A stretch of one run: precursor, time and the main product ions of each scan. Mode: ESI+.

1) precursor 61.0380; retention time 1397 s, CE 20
MZ: 48.289
INTENSITY: 999

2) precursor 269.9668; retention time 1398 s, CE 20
MZ: 260.322 214.927 210.197 201.115 178.946 178.915 178.127 177.003 167.894 161.805 161.293 130.976 117.465 116.601 114.966 107.421 103.086 71.085 70.653 64.000 60.986 56.270 55.934 54.829 51.457
INTENSITY: 180 739 180 180 779 819 180 759 260 180 180 959 180 180 999 180 180 779 180 180 260 180 320 180 180

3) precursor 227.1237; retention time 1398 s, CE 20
MZ: 189.241 141.043 122.112 87.911 55.978 51.021
INTENSITY: 195 999 195 195 195 847

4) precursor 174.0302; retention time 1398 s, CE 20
MZ: 172.356 166.834 152.351 145.633 140.262 128.684 115.661 113.829 94.628 91.474 71.746 60.666 54.708 48.529 47.491
INTENSITY: 999 999 999 999 999 999 999 999 999 999 999 999 999 999 999

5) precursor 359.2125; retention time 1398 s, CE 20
MZ: 359.217 344.147 293.993 193.988 148.174 105.872 89.056 71.086 67.961
INTENSITY: 500 132 132 132 132 132 617 999 132

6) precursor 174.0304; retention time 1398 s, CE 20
MZ: 141.815 130.008 115.062 99.932 72.079 60.072 55.935 53.937
INTENSITY: 333 333 333 333 333 333 999 407

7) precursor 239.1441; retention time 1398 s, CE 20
MZ: 227.268 205.124 179.220 153.023 146.969 139.953 139.923 139.834 128.938 88.886 58.942 53.020 45.034
INTENSITY: 63 63 63 63 394 63 239 63 84 63 310 63 999

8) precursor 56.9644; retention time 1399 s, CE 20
MZ: 55.230 48.121
INTENSITY: 999 999

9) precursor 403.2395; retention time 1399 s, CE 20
MZ: 403.237 376.223 367.440 322.079 305.135 286.809 284.136 248.771 165.100 134.983 130.089 120.979 42.033
INTENSITY: 999 132 132 132 132 338 617 132 132 132 132 132 925

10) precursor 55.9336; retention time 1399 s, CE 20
MZ: 55.934 46.941 45.701
INTENSITY: 999 132 132

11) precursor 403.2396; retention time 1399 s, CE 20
MZ: 403.241 347.976 343.916 336.682 317.393 267.888 254.279 245.000 225.882 210.893 126.981 126.090 121.892 110.968 43.017
INTENSITY: 999 299 402 93 360 93 93 93 360 391 360 93 93 93 700

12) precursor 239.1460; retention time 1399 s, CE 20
MZ: 198.994 166.947 151.975 148.898 89.057 71.930 70.943 45.033
INTENSITY: 138 142 191 120 156 159 32 999

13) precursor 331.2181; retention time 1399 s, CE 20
MZ: 331.219 289.042 248.178 244.973 238.011 225.939 212.947 209.933 202.929 201.922 176.198 168.923 165.897 152.914 147.956 133.902 132.899 130.978 116.089 113.968 113.948 71.085 61.040 55.943 55.932 49.999
INTENSITY: 479 339 74 239 396 305 339 413 272 388 74 289 479 248 74 264 371 380 74 74 586 107 999 330 289 74

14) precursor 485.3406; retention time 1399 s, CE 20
MZ: 447.656 393.208 382.139 354.990 320.222 314.101 292.233 271.149 254.071 249.212 176.115 133.084 122.095 103.977 53.893 45.045 45.033
INTENSITY: 88 88 294 88 294 88 372 529 88 235 362 362 88 88 88 617 999

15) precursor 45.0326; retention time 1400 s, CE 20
MZ: 43.261 41.818
INTENSITY: 999 999

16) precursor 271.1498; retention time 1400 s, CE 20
MZ: 255.248 252.316 179.961 152.925 132.899 90.901 86.084 55.932 44.025 43.054
INTENSITY: 624 161 161 161 749 642 161 464 161 999

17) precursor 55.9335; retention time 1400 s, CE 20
MZ: 55.934
INTENSITY: 999

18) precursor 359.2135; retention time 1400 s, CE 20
MZ: 359.212 355.719 346.729 305.333 302.078 264.851 234.184 170.122 59.933 43.054
INTENSITY: 999 82 82 82 327 82 82 82 82 318

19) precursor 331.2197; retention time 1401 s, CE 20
MZ: 331.218 313.895 313.739 260.708 241.952 234.991 217.005 202.871 193.912 185.924 180.065 168.926 149.906 130.976 81.069 41.038
INTENSITY: 999 361 96 106 223 383 361 489 351 478 287 680 670 361 638 500

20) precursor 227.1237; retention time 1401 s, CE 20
MZ: 185.924 184.220 155.847 88.074
INTENSITY: 789 237 237 999

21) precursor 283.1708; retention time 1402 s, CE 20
MZ: 265.148 209.938 195.933 189.475 154.191 149.130 142.640 128.105 108.626 103.960 78.621 74.762 60.937 59.155 59.068 57.071 56.768 55.053 47.210 45.041 45.033 43.054 41.037
INTENSITY: 186 186 39 39 39 125 39 195 39 39 39 39 65 39 164 290 39 143 39 260 999 402 631

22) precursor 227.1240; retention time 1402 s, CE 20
MZ: 198.976 173.857 156.204 140.130 100.915 83.879 45.056 45.033
INTENSITY: 86 86 86 86 86 86 361 999

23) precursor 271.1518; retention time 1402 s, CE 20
MZ: 255.249 254.243 138.964 126.007 107.007 96.975 76.872 54.950 45.032
INTENSITY: 411 999 255 176 176 176 176 176 666

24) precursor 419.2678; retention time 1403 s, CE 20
MZ: 419.272 399.717 375.388 361.071 315.769 272.974 261.806 257.823 242.800 231.268 223.227 223.182 134.978 93.944
INTENSITY: 999 152 152 711 152 152 576 152 152 152 152 152 152 152

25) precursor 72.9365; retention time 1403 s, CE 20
MZ: 72.934 63.119 55.933 50.203 43.360 43.195
INTENSITY: 173 111 999 111 111 111

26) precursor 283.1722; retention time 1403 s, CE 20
MZ: 277.690 184.151 181.032 154.156 131.234 107.085 105.513 102.896 101.681 92.052 59.467 57.069 51.060 47.660 45.624 45.034 43.021 41.037
INTENSITY: 30 30 162 30 30 599 30 66 30 30 30 374 30 30 33 999 96 275

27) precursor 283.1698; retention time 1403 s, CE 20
MZ: 273.874 217.193 210.416 200.202 192.989 164.390 130.951 130.906 128.105 115.062 105.698 102.465 98.461 97.101 81.069 72.937 46.036 45.033 43.054 42.395 42.041 41.426 41.038
INTENSITY: 37 166 37 37 199 37 37 87 182 37 37 37 37 187 253 158 174 999 158 37 236 70 199

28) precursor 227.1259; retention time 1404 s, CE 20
MZ: 175.165 168.984 122.066 54.904 41.948 40.026
INTENSITY: 114 114 645 114 114 999

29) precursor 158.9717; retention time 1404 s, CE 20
MZ: 120.465 117.306 99.333 79.406 60.715 59.048 56.941 55.934
INTENSITY: 77 77 77 77 77 319 999 362

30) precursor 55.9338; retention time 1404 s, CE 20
MZ: 55.932 50.407 49.176 48.977 47.624
INTENSITY: 999 158 158 158 158

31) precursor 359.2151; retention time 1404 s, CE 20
MZ: 354.421 349.068 320.163 308.836 289.269 277.271 274.014 267.883 255.934 240.085 231.814 215.051 204.883 177.823 104.113 83.021 60.044 44.057
INTENSITY: 140 140 140 140 140 140 140 140 453 140 140 140 999 140 140 140 140 968

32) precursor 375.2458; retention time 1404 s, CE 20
MZ: 375.245 363.186 333.274 327.403 276.079 260.855 254.778 253.015 139.916 116.849 100.950
INTENSITY: 999 26 26 26 26 26 26 26 26 26 100

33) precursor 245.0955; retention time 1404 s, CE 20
MZ: 245.096 243.290 198.763 195.530 193.621 177.886 169.659 138.762 138.097 114.735 74.557 65.906 57.070 56.881 49.773 49.385 45.419 44.013 43.064 40.944
INTENSITY: 999 111 111 111 111 111 111 111 629 111 111 111 740 111 123 111 111 740 518 111

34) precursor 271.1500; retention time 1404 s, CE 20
MZ: 255.245 227.998 227.946 178.917 175.161 169.920 168.827 165.092 163.167 160.911 136.906 126.044 113.973 103.908 91.053 90.958 70.958 55.933
INTENSITY: 480 999 573 506 120 226 120 333 120 253 120 679 573 120 266 120 573 826

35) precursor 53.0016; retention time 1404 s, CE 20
MZ: 49.483 49.229
INTENSITY: 999 999

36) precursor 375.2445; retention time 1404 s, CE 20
MZ: 375.246 352.932 351.843 324.951 307.357 302.155 221.909 170.914 162.958 134.178 74.929 73.028
INTENSITY: 999 98 25 25 25 25 25 98 25 25 87 46

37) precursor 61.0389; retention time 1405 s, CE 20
MZ: 61.491
INTENSITY: 999

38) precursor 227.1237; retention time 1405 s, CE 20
MZ: 204.980 156.826 149.007 135.867 119.154 84.925 68.878 66.041
INTENSITY: 264 264 705 264 264 264 264 999

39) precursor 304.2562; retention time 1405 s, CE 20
MZ: 219.078 209.053 197.955 195.093 180.899 177.943 168.958 117.066 115.954 90.902 81.076 81.068 42.923
INTENSITY: 692 788 711 173 749 173 960 173 999 634 173 884 173

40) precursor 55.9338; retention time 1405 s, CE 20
MZ: 41.518
INTENSITY: 999

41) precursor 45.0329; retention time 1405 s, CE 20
MZ: 43.892
INTENSITY: 999

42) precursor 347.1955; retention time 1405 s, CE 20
MZ: 341.379 336.014 321.962 321.081 317.027 314.045 313.205 272.730 250.872 246.024 212.966 165.068 156.887 153.805 147.925 132.105 55.081
INTENSITY: 184 184 612 184 184 184 184 184 856 184 184 673 591 184 999 184 184

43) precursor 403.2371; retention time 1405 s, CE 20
MZ: 403.241 333.920 297.887 279.947 209.178 182.806 119.906 112.112 103.128 69.926 55.995
INTENSITY: 999 290 290 290 290 290 290 290 290 290 580

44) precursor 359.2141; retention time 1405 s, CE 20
MZ: 342.126 311.227 282.871 266.896 264.306 145.011 133.950 122.107
INTENSITY: 225 225 774 999 225 225 849 225

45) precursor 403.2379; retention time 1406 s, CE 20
MZ: 403.238 395.399 395.340 361.845 321.794 285.226 279.101 173.008 135.115 126.845 100.965
INTENSITY: 999 118 118 118 118 118 579 118 486 118 118

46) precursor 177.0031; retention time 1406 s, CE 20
MZ: 149.094 132.150 77.923 45.033
INTENSITY: 214 214 214 999

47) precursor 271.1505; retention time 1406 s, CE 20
MZ: 254.245 249.800 239.929 239.131 235.948 228.975 206.224 191.916 185.949 184.960 155.976 153.124 152.900 122.064 93.005 53.037
INTENSITY: 999 134 134 134 134 134 134 790 343 671 134 179 597 358 134 850

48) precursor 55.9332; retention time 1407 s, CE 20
MZ: 55.934 53.955 53.939 48.055 43.816
INTENSITY: 999 46 109 38 38

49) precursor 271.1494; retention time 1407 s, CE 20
MZ: 254.242 254.232 238.881 222.927 156.973 148.921 79.048 66.000 49.944
INTENSITY: 914 872 446 191 999 829 191 191 191

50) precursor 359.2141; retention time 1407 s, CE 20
MZ: 341.304 314.340 288.692 284.690 266.989 264.232 252.860 226.773 218.867 207.961 184.011 179.005 173.194 61.039 57.070
INTENSITY: 942 170 170 170 867 754 565 170 659 170 170 170 170 999 980

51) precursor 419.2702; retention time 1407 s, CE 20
MZ: 419.269 414.322 410.852 405.292 397.264 363.731 359.216 301.861 283.260 217.942 180.231 152.848
INTENSITY: 999 83 83 83 83 83 444 157 361 83 83 83

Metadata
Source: Homo sapiens
MS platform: Bruker TIMS tof MS
This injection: material: urine; extract: FASP filtrate; factor: Metabolite peak Area; chromatography: Reversed phase; Bruker Intensity Solo 1.8 C18-2 (2.1 × 100 mm 1.8 μm 90 Å); sample source: Urine
Dataset: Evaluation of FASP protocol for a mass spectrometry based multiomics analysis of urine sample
